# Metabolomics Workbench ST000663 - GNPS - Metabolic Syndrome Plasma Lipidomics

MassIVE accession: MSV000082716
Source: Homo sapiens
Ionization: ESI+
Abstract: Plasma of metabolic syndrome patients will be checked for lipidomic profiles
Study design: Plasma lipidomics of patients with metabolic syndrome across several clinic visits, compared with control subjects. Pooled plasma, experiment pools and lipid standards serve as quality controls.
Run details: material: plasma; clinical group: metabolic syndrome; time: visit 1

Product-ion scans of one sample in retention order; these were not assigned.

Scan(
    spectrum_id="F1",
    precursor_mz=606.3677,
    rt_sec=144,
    mzs=np.array([104.108, 184.071, 341.312, 487.275, 546.346, 546.403, 554.331, 606.365]),
    intensities=np.array([789, 525, 476, 1565, 2981, 301, 152, 10000])
)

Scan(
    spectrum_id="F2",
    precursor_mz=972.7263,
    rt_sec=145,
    mzs=np.array([487.297, 524.366, 524.389, 525.367, 546.355, 547.354, 562.313, 806.034]),
    intensities=np.array([1888, 5181, 435, 436, 10000, 445, 1127, 810])
)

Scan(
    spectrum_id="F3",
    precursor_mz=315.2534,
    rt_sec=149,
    mzs=np.array([59.064, 86.096, 98.980, 120.087, 135.114, 139.109, 151.026, 185.117, 220.114, 241.181, 256.253, 298.272]),
    intensities=np.array([1947, 1678, 1440, 396, 1262, 3201, 889, 1969, 2147, 562, 2317, 10000])
)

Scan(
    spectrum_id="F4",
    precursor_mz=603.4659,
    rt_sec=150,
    mzs=np.array([262.051, 321.209, 323.284, 339.220, 357.232, 546.361, 603.467]),
    intensities=np.array([397, 10000, 250, 3262, 295, 209, 6450])
)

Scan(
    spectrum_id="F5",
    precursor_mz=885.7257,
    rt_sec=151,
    mzs=np.array([321.210, 339.220, 603.465, 849.514, 885.730]),
    intensities=np.array([3738, 1451, 10000, 248, 2180])
)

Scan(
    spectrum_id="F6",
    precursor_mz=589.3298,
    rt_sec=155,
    mzs=np.array([59.063, 370.180, 529.217, 589.332]),
    intensities=np.array([1270, 60, 215, 10000])
)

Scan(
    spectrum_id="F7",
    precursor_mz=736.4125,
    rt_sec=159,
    mzs=np.array([100.114, 184.070, 633.207, 637.310, 676.414, 694.261, 706.315, 736.407]),
    intensities=np.array([1268, 89, 76, 102, 105, 80, 54, 10000])
)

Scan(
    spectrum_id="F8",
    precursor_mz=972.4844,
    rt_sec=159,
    mzs=np.array([525.178, 581.242, 637.305, 654.332, 972.482]),
    intensities=np.array([266, 1659, 10000, 2590, 1655])
)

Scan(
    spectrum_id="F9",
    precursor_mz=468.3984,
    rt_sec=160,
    mzs=np.array([141.089, 177.116, 283.176, 348.226, 391.361, 405.361, 405.387, 415.358, 415.370, 433.360, 451.286, 451.379, 468.397]),
    intensities=np.array([639, 1432, 6694, 4519, 1597, 3250, 1083, 8027, 1644, 10000, 572, 4858, 7861])
)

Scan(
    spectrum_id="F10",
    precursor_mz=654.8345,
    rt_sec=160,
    mzs=np.array([337.024, 393.087, 469.119, 525.180, 581.241, 582.246, 635.263, 637.303, 638.313]),
    intensities=np.array([1071, 1077, 630, 3037, 9297, 592, 212, 10000, 1616])
)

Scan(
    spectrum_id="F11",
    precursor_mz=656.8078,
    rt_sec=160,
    mzs=np.array([337.022, 394.091, 526.183, 527.185, 581.242, 582.246, 583.249, 637.303, 638.310, 639.312]),
    intensities=np.array([201, 202, 421, 924, 345, 1085, 4116, 457, 325, 10000])
)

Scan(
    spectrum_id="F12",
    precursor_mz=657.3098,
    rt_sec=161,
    mzs=np.array([395.094, 525.180, 527.184, 528.190, 581.243, 582.245, 583.248, 584.249, 637.307, 638.305, 639.314, 640.314]),
    intensities=np.array([204, 212, 617, 721, 528, 367, 1664, 3643, 1260, 645, 2128, 10000])
)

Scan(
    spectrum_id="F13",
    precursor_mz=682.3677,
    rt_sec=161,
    mzs=np.array([337.019, 344.307, 351.174, 401.196, 442.278, 525.171, 525.195, 581.243, 637.279, 637.310, 682.363]),
    intensities=np.array([116, 134, 135, 72, 170, 186, 124, 1321, 360, 2659, 10000])
)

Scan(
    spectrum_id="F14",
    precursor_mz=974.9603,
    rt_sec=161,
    mzs=np.array([581.244, 582.245, 583.253, 637.305, 638.308, 639.312, 640.316, 641.322, 654.329, 655.334, 656.340, 657.343, 659.283, 974.962]),
    intensities=np.array([1615, 800, 580, 10000, 4790, 3613, 1567, 477, 1727, 820, 862, 692, 5498, 5376])
)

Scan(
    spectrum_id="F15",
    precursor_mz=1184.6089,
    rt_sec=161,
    mzs=np.array([119.086, 307.119, 397.202, 411.178, 531.275, 548.300, 637.311, 1184.596]),
    intensities=np.array([245, 265, 430, 435, 10000, 1309, 649, 4338])
)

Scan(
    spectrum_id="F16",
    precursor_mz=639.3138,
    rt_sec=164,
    mzs=np.array([337.024, 338.027, 339.028, 393.086, 394.089, 395.091, 470.120, 471.122, 526.185, 527.186, 582.247, 583.248, 622.317, 639.311]),
    intensities=np.array([225, 218, 156, 157, 230, 198, 146, 163, 640, 1096, 1412, 4746, 113, 10000])
)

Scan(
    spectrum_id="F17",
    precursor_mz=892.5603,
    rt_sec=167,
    mzs=np.array([256.263, 525.177, 581.238, 637.305, 892.564]),
    intensities=np.array([10000, 432, 1156, 948, 6982])
)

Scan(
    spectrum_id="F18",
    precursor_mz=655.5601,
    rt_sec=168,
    mzs=np.array([525.181, 526.184, 581.242, 582.247, 638.310]),
    intensities=np.array([266, 801, 671, 3660, 10000])
)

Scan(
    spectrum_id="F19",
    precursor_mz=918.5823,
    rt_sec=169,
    mzs=np.array([282.280, 525.180, 531.279, 581.243, 637.305, 918.576]),
    intensities=np.array([296, 407, 257, 2524, 10000, 6904])
)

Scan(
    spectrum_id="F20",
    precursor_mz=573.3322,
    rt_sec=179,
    mzs=np.array([59.064, 59.080, 195.036, 453.188, 477.249, 481.134, 511.151, 511.168, 573.327]),
    intensities=np.array([2725, 606, 440, 671, 1378, 1037, 356, 1069, 10000])
)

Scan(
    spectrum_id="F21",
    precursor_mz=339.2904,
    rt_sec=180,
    mzs=np.array([69.072, 98.975, 98.988, 152.919, 158.997, 159.035, 177.009, 219.020, 219.056, 237.040, 237.067, 256.957, 279.117, 304.235]),
    intensities=np.array([557, 4058, 2000, 828, 10000, 1855, 2786, 3098, 2230, 516, 773, 537, 839, 1168])
)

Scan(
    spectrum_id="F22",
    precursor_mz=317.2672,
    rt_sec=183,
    mzs=np.array([86.096, 88.114, 98.981, 178.939, 196.918, 214.963, 230.249, 256.966, 256.981, 273.133, 274.959, 274.973, 274.995, 282.249]),
    intensities=np.array([1099, 1250, 3828, 396, 3738, 1302, 898, 10000, 1898, 1957, 1472, 2209, 3438, 1492])
)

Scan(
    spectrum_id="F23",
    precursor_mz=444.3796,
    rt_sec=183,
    mzs=np.array([59.062, 310.215, 408.398, 444.376]),
    intensities=np.array([6743, 814, 934, 10000])
)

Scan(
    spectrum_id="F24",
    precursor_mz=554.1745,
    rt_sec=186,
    mzs=np.array([73.050, 207.034, 223.064, 225.042, 266.997, 268.978, 281.053, 285.011, 297.082, 355.071, 371.101, 445.120, 519.144, 554.181]),
    intensities=np.array([676, 1226, 3157, 1204, 1692, 649, 2482, 835, 682, 6816, 10000, 783, 676, 1398])
)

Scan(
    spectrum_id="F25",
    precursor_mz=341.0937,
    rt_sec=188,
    mzs=np.array([98.978, 152.057, 167.086, 215.026, 229.037, 323.224, 323.236, 341.097]),
    intensities=np.array([178, 1654, 231, 524, 812, 321, 643, 10000])
)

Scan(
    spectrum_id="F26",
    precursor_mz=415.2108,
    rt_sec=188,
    mzs=np.array([119.081, 184.076, 303.083, 415.209]),
    intensities=np.array([109, 1081, 1040, 10000])
)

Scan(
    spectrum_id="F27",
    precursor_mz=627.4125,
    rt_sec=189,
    mzs=np.array([151.077, 165.090, 167.100, 219.175, 567.352, 610.403, 627.416]),
    intensities=np.array([260, 271, 273, 10000, 503, 1110, 4697])
)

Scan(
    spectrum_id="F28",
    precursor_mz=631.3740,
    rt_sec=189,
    mzs=np.array([59.061, 219.174, 346.036, 596.111]),
    intensities=np.array([10000, 3987, 1670, 2192])
)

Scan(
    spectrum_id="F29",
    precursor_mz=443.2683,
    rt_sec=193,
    mzs=np.array([309.211, 323.225, 327.223, 341.235, 359.240, 383.246, 401.271, 443.268]),
    intensities=np.array([7192, 10000, 3364, 4749, 751, 2964, 892, 6948])
)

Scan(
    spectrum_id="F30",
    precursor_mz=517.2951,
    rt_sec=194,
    mzs=np.array([119.085, 129.056, 133.066, 220.124, 235.146, 235.156, 237.165, 403.357, 457.277, 515.548, 517.294]),
    intensities=np.array([10000, 751, 3052, 981, 507, 2028, 8582, 1992, 1414, 3003, 6015])
)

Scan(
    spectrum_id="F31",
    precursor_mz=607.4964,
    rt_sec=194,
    mzs=np.array([165.095, 322.198, 323.225, 341.238, 359.250, 430.372, 431.386, 590.501, 607.500]),
    intensities=np.array([1632, 403, 10000, 5205, 850, 310, 1940, 545, 7041])
)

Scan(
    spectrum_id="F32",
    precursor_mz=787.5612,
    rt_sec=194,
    mzs=np.array([309.208, 327.220, 383.244, 401.257, 443.267, 461.276, 635.495, 653.505, 667.516, 685.526, 727.536, 787.559]),
    intensities=np.array([2142, 1162, 1189, 704, 10000, 475, 927, 1215, 2891, 471, 4731, 8896])
)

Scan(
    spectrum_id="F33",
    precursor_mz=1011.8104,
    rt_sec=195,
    mzs=np.array([309.210, 327.221, 635.488, 653.500, 667.518, 685.532, 727.536, 951.786, 1011.811]),
    intensities=np.array([433, 212, 259, 356, 10000, 365, 1270, 370, 8706])
)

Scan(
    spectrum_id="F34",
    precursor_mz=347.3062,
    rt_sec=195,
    mzs=np.array([58.081, 85.109, 107.088, 109.101, 167.143, 173.131, 175.146, 279.102, 287.228, 329.292, 330.252, 347.302]),
    intensities=np.array([449, 543, 609, 1846, 2284, 2324, 779, 2952, 1996, 10000, 5352, 8779])
)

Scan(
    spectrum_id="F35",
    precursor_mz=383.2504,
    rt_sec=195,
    mzs=np.array([81.070, 98.978, 309.208, 323.226, 341.237, 383.253]),
    intensities=np.array([217, 222, 280, 10000, 4690, 2810])
)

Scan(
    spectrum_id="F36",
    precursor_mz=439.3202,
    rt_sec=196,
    mzs=np.array([133.090, 239.145, 336.188, 338.199, 356.210, 404.263, 439.316]),
    intensities=np.array([670, 674, 1598, 6104, 4482, 438, 10000])
)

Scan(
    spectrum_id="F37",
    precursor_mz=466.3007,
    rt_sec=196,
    mzs=np.array([67.054, 253.249, 406.230, 431.261, 449.280, 466.302]),
    intensities=np.array([498, 2422, 1841, 8398, 10000, 1315])
)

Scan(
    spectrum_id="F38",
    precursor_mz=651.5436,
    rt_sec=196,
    mzs=np.array([219.172, 293.233, 367.281, 399.303, 591.367, 591.409, 651.545]),
    intensities=np.array([5439, 757, 7207, 1179, 717, 1434, 10000])
)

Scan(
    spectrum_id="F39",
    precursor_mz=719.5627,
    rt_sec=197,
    mzs=np.array([184.070, 327.287, 345.298, 621.250, 659.296, 677.305, 677.468, 719.564]),
    intensities=np.array([393, 134, 92, 185, 64, 193, 258, 10000])
)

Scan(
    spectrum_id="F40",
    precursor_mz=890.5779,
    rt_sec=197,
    mzs=np.array([184.071, 546.394, 746.474, 854.547, 854.576, 872.551, 890.574]),
    intensities=np.array([1022, 369, 324, 1467, 115, 2566, 10000])
)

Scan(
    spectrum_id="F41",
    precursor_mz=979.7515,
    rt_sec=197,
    mzs=np.array([597.402, 635.334, 635.450, 979.757]),
    intensities=np.array([1649, 945, 10000, 1508])
)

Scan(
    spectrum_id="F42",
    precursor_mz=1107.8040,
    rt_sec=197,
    mzs=np.array([382.015, 401.257, 419.220, 430.386, 635.490, 653.514, 727.513, 727.543, 727.571, 763.514, 1047.687, 1107.791]),
    intensities=np.array([235, 261, 390, 250, 228, 231, 243, 2190, 568, 10000, 779, 1584])
)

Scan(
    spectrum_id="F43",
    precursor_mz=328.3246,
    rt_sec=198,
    mzs=np.array([57.075, 62.058, 62.064, 71.083, 73.027, 85.103, 99.045, 109.102, 137.024, 151.078, 293.292, 311.176, 311.186, 311.233]),
    intensities=np.array([1713, 1786, 4402, 7644, 1938, 8367, 1128, 1184, 1327, 1394, 3884, 10000, 8000, 6000])
)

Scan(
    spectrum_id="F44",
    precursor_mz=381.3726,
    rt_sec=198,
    mzs=np.array([135.118, 172.945, 214.993, 241.163, 260.957, 260.977, 278.973, 363.360, 364.207]),
    intensities=np.array([1522, 5165, 3841, 4067, 5287, 8464, 2188, 2496, 10000])
)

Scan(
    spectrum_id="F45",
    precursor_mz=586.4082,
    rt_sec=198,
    mzs=np.array([119.088, 125.094, 135.080, 289.245, 367.283, 368.216, 466.243, 466.279, 478.180, 523.272, 526.248, 526.296, 569.381, 586.410]),
    intensities=np.array([3345, 233, 840, 1915, 400, 601, 676, 676, 457, 717, 1198, 958, 10000, 7783])
)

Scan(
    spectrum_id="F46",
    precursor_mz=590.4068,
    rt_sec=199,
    mzs=np.array([119.087, 133.064, 161.131, 175.113, 177.093, 263.126, 307.109, 307.123, 397.211, 411.182, 439.247, 573.323, 573.399, 590.408]),
    intensities=np.array([1573, 724, 3918, 314, 2208, 693, 612, 374, 568, 723, 498, 10000, 341, 4978])
)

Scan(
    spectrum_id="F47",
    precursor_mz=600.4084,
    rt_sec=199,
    mzs=np.array([164.116, 219.173, 220.178, 221.178, 221.193, 222.183, 222.197, 564.382, 565.507, 582.443, 583.373, 583.396, 600.404]),
    intensities=np.array([269, 4470, 10000, 3977, 760, 1881, 784, 250, 1000, 1903, 508, 1143, 8836])
)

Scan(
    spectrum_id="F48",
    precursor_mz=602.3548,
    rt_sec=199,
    mzs=np.array([166.021, 219.173, 384.187, 482.221, 500.222, 602.356]),
    intensities=np.array([213, 438, 323, 1021, 201, 10000])
)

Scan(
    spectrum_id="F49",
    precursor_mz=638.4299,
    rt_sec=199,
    mzs=np.array([59.063, 354.190, 526.197, 527.015, 582.234, 582.255, 603.059, 621.304, 638.427]),
    intensities=np.array([2568, 113, 109, 356, 72, 676, 74, 337, 10000])
)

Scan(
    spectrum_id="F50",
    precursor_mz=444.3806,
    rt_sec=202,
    mzs=np.array([59.063, 130.932, 164.070, 175.921, 310.210, 315.175, 323.237, 324.225, 341.972, 342.239, 347.320, 384.261, 427.323, 444.380]),
    intensities=np.array([9487, 445, 473, 1238, 479, 966, 1364, 3325, 575, 2302, 580, 1372, 643, 10000])
)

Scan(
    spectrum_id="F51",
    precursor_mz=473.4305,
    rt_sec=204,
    mzs=np.array([59.066, 88.082, 88.113, 137.135, 149.022, 189.099, 263.980, 353.228, 371.243, 373.338, 413.266, 455.395, 456.342]),
    intensities=np.array([327, 333, 4752, 332, 346, 1236, 461, 1467, 2188, 548, 10000, 1161, 606])
)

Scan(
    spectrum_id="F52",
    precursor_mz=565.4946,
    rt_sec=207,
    mzs=np.array([88.114, 140.076, 176.069, 223.058, 414.369, 442.348, 442.369, 460.377, 478.387, 509.176, 512.418, 565.488]),
    intensities=np.array([1428, 343, 235, 216, 393, 305, 1219, 6011, 10000, 327, 219, 6372])
)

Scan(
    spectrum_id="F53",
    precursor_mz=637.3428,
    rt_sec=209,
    mzs=np.array([165.033, 177.109, 353.183, 410.842, 446.973, 525.191, 525.216, 526.009, 581.227, 581.251, 581.278, 628.975, 637.338]),
    intensities=np.array([185, 64, 723, 293, 102, 331, 331, 165, 232, 870, 348, 241, 10000])
)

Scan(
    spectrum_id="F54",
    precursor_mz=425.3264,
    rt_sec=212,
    mzs=np.array([159.114, 161.138, 260.985, 278.970, 365.330, 365.350, 425.331]),
    intensities=np.array([164, 660, 420, 652, 1989, 249, 10000])
)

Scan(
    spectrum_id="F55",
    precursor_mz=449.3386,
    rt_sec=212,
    mzs=np.array([59.062, 449.339]),
    intensities=np.array([10000, 8794])
)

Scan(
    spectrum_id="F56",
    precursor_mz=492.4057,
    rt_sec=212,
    mzs=np.array([60.084, 102.128, 251.048, 307.104, 363.175, 369.011, 419.237, 456.222, 475.196, 475.295, 492.410]),
    intensities=np.array([308, 10000, 1074, 983, 3208, 359, 2271, 300, 306, 4377, 2773])
)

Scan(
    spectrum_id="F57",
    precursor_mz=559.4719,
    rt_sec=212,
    mzs=np.array([119.083, 147.116, 279.243, 375.102, 411.201, 437.265, 439.215, 455.228, 499.258, 499.289, 499.341, 523.441, 541.464, 559.466]),
    intensities=np.array([1171, 1302, 768, 891, 2798, 641, 1285, 327, 1371, 1371, 343, 702, 1071, 10000])
)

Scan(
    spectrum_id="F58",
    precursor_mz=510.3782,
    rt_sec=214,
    mzs=np.array([151.144, 153.057, 183.065, 184.072, 209.114, 217.119, 225.224, 415.368, 417.341, 433.321, 433.371, 459.342, 475.336, 493.378]),
    intensities=np.array([945, 5259, 585, 2085, 10000, 2759, 1081, 881, 1766, 8599, 600, 3499, 1047, 640])
)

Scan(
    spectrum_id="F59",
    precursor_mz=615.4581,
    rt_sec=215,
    mzs=np.array([87.047, 89.063, 133.085, 358.074, 408.912, 413.257, 495.231, 509.393, 555.222, 555.250, 598.422, 606.934, 615.449]),
    intensities=np.array([192, 388, 989, 584, 416, 209, 382, 929, 242, 2505, 755, 760, 10000])
)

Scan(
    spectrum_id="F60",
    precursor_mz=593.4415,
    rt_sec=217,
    mzs=np.array([89.060, 133.088, 161.119, 277.222, 450.268, 531.200, 575.464, 576.388, 584.932, 593.445]),
    intensities=np.array([504, 565, 226, 445, 189, 1438, 641, 641, 1616, 10000])
)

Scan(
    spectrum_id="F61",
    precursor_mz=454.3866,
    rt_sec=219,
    mzs=np.array([149.025, 279.238, 301.136, 313.267, 413.268, 454.385]),
    intensities=np.array([1085, 329, 341, 279, 10000, 1006])
)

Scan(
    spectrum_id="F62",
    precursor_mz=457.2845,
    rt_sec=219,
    mzs=np.array([155.030, 173.043, 173.061, 256.965, 285.168, 323.226, 341.234, 397.251, 397.299, 415.288, 457.282]),
    intensities=np.array([487, 837, 386, 157, 1240, 6660, 3125, 390, 2676, 1196, 10000])
)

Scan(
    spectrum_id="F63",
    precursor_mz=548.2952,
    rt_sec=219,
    mzs=np.array([119.085, 133.065, 243.095, 263.121, 263.133, 307.115, 323.215, 397.196, 411.177, 433.157, 433.246, 531.274]),
    intensities=np.array([2307, 1315, 398, 828, 673, 782, 344, 1144, 647, 398, 266, 10000])
)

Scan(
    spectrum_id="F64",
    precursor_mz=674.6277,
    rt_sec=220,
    mzs=np.array([316.317, 364.327, 365.325, 674.626]),
    intensities=np.array([1530, 298, 10000, 2532])
)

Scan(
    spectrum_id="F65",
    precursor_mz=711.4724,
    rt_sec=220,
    mzs=np.array([59.064, 219.170, 353.232, 365.328, 413.266, 414.264, 694.429, 694.445, 694.469, 711.479]),
    intensities=np.array([2465, 8406, 730, 2414, 1580, 1582, 3073, 1537, 1025, 10000])
)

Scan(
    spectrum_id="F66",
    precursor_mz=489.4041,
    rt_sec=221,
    mzs=np.array([181.949, 182.077, 317.107, 324.219, 324.240, 342.232, 416.284, 429.378, 436.222, 442.358, 471.390, 489.410]),
    intensities=np.array([1016, 508, 4026, 1356, 5425, 2091, 2306, 2341, 6294, 4753, 1636, 10000])
)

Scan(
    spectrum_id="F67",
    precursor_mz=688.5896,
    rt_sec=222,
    mzs=np.array([57.073, 113.131, 149.023, 167.035, 279.153, 279.168, 298.302, 390.711, 391.283, 670.441, 688.596]),
    intensities=np.array([371, 336, 4922, 1465, 1173, 762, 970, 416, 10000, 363, 368])
)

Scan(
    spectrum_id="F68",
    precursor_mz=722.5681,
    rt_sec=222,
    mzs=np.array([149.025, 184.072, 277.211, 310.309, 332.299, 363.157, 364.322, 382.320, 413.262, 645.493, 687.454, 705.352, 705.408, 722.561]),
    intensities=np.array([213, 249, 218, 215, 239, 250, 10000, 308, 7036, 400, 206, 348, 348, 1621])
)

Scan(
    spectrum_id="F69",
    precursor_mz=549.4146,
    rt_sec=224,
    mzs=np.array([119.087, 120.094, 222.993, 317.114, 335.122, 398.213, 412.181, 452.370, 489.248, 489.267, 507.256, 531.451, 532.276, 549.415]),
    intensities=np.array([1464, 980, 500, 1692, 1432, 892, 908, 713, 4556, 3638, 1006, 1030, 10000, 4810])
)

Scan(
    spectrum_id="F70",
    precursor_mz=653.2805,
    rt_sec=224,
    mzs=np.array([189.162, 255.024, 329.096, 353.000, 409.063, 429.041, 457.152, 485.089, 495.240, 541.155, 597.218, 636.349, 653.281]),
    intensities=np.array([101, 118, 150, 260, 535, 76, 118, 467, 123, 2205, 3450, 232, 10000])
)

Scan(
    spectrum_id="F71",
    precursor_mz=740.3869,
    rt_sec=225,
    mzs=np.array([88.113, 381.295, 381.330, 382.299, 740.388]),
    intensities=np.array([2581, 7935, 347, 2301, 10000])
)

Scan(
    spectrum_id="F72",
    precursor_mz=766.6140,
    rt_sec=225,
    mzs=np.array([113.131, 149.023, 167.033, 261.152, 279.155, 279.166, 365.320, 366.324, 390.046, 391.284, 408.319, 408.387]),
    intensities=np.array([286, 1967, 636, 831, 252, 375, 349, 617, 204, 10000, 560, 451])
)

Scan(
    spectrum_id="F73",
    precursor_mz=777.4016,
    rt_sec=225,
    mzs=np.array([163.108, 219.177, 401.348, 486.143, 486.154, 567.157, 592.181, 648.257, 704.303, 704.334, 717.539, 760.353, 760.383, 777.400]),
    intensities=np.array([1362, 811, 1098, 906, 906, 1305, 1667, 1047, 10000, 364, 367, 2429, 9849, 4285])
)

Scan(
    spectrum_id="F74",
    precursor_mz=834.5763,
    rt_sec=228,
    mzs=np.array([184.076, 219.175, 526.283, 576.271, 632.328, 660.407, 688.401, 705.320, 716.479, 761.382, 761.486, 816.571, 817.543, 834.576]),
    intensities=np.array([884, 519, 371, 766, 950, 728, 743, 501, 409, 385, 1650, 797, 8936, 10000])
)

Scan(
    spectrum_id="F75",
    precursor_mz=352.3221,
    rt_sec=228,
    mzs=np.array([57.073, 100.045, 149.021, 279.098, 306.316, 317.210, 335.220, 335.246, 352.327]),
    intensities=np.array([411, 1089, 4983, 2727, 10000, 1938, 3984, 1992, 7515])
)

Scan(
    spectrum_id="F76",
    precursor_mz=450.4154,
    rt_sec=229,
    mzs=np.array([59.062, 89.061, 151.097, 151.109, 209.041, 267.002, 341.049, 341.068, 347.313, 377.091, 391.279, 433.386, 433.412, 450.413]),
    intensities=np.array([7578, 1649, 1035, 403, 947, 1071, 806, 1210, 10000, 848, 1727, 3411, 3638, 9268])
)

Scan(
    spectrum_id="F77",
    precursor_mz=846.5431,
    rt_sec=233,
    mzs=np.array([125.003, 184.074, 455.375, 494.322, 686.446, 700.462, 711.436, 729.446, 810.524, 812.522, 828.530, 828.572, 829.380, 846.545]),
    intensities=np.array([96, 1844, 146, 114, 1456, 430, 137, 92, 243, 98, 394, 541, 98, 10000])
)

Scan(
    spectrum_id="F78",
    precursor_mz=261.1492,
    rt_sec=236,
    mzs=np.array([98.975, 99.979, 140.003, 141.007, 141.036, 158.995, 159.035, 159.998, 178.015, 201.029]),
    intensities=np.array([10000, 2712, 2568, 2362, 1289, 5020, 1825, 3433, 483, 2052])
)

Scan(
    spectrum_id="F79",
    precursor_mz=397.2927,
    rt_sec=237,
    mzs=np.array([101.059, 113.138, 149.025, 150.021, 154.031, 155.031, 173.043, 191.068, 232.951, 232.973, 256.968, 274.983, 285.167, 397.290]),
    intensities=np.array([640, 541, 2542, 623, 316, 2411, 3887, 1055, 777, 777, 1399, 844, 2148, 10000])
)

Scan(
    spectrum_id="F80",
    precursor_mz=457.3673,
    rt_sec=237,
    mzs=np.array([155.031, 173.042, 180.978, 285.164, 303.231, 323.227, 397.296, 415.301, 415.317, 440.265, 440.348, 457.371]),
    intensities=np.array([1059, 1891, 437, 3081, 1818, 1168, 10000, 2284, 662, 908, 795, 5176])
)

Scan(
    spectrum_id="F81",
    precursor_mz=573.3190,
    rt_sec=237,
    mzs=np.array([119.084, 133.102, 161.131, 175.111, 175.130, 263.129, 397.198, 411.172, 468.861, 573.324]),
    intensities=np.array([1815, 2057, 7822, 1259, 1259, 771, 1421, 482, 1544, 10000])
)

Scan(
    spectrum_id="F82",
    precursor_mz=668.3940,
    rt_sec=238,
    mzs=np.array([97.101, 119.086, 131.080, 209.142, 235.144, 237.163, 279.125, 297.130, 309.130, 413.197, 415.202, 651.343, 651.365, 651.388]),
    intensities=np.array([446, 3735, 519, 437, 1312, 10000, 1009, 521, 1859, 5015, 6665, 1156, 5332, 1927])
)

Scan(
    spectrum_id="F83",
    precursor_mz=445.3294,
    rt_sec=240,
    mzs=np.array([123.079, 137.058, 151.078, 236.934, 273.089, 280.972, 341.015, 399.361, 427.340, 427.364, 428.141, 428.312, 429.091, 445.329]),
    intensities=np.array([791, 1193, 751, 627, 673, 683, 1364, 1425, 632, 1264, 632, 633, 2111, 10000])
)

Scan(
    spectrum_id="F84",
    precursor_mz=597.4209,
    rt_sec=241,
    mzs=np.array([317.178, 319.197, 335.191, 372.939, 432.924, 450.962, 485.291, 493.346, 537.307, 537.366, 544.463, 561.491, 562.491, 597.425]),
    intensities=np.array([1306, 327, 483, 396, 244, 249, 258, 261, 323, 544, 479, 851, 2035, 10000])
)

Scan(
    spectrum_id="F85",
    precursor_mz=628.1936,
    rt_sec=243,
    mzs=np.array([207.032, 223.064, 266.999, 281.052, 285.006, 297.081, 299.060, 341.016, 355.069, 371.102, 429.084, 445.121, 611.152, 628.190]),
    intensities=np.array([588, 3655, 1637, 2355, 515, 1409, 627, 1903, 10000, 9346, 1610, 3047, 768, 5210])
)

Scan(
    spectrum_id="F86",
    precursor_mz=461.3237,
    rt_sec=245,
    mzs=np.array([131.103, 296.962, 327.234, 417.326, 417.340, 461.330]),
    intensities=np.array([524, 1182, 1241, 2102, 4504, 10000])
)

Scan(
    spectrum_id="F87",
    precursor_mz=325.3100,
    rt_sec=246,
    mzs=np.array([57.082, 69.073, 83.086, 86.098, 97.100, 116.956, 121.100, 139.109, 163.147, 169.014, 171.135, 251.238, 308.181]),
    intensities=np.array([861, 947, 6234, 4758, 1123, 3697, 2509, 2687, 4367, 1482, 2236, 3613, 10000])
)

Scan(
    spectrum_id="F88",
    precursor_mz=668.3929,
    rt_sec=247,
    mzs=np.array([119.084, 129.057, 133.063, 135.077, 235.145, 237.161, 263.136, 279.126, 413.191, 413.209, 415.220, 651.363, 668.392]),
    intensities=np.array([2764, 822, 2225, 841, 1479, 10000, 782, 403, 735, 490, 1475, 8618, 9663])
)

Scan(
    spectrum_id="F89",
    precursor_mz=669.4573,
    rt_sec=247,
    mzs=np.array([119.086, 120.091, 133.063, 219.174, 237.167, 238.166, 279.093, 279.111, 416.213, 596.372, 633.410, 633.442, 652.369, 669.452]),
    intensities=np.array([259, 260, 456, 10000, 1528, 899, 875, 462, 443, 2086, 224, 224, 1211, 2734])
)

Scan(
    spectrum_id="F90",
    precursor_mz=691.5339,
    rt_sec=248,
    mzs=np.array([163.127, 184.071, 301.080, 369.348, 413.264, 419.296, 435.284, 435.923, 437.316, 465.343, 656.113, 673.490, 673.551, 691.540]),
    intensities=np.array([148, 2988, 334, 148, 1971, 237, 322, 322, 2284, 499, 395, 300, 500, 10000])
)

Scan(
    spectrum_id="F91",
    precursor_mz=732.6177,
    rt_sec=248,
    mzs=np.array([113.132, 149.024, 167.033, 184.069, 261.150, 279.163, 391.285, 397.288, 462.401, 672.229, 672.346, 672.412]),
    intensities=np.array([479, 2301, 748, 683, 519, 645, 10000, 384, 553, 833, 833, 667])
)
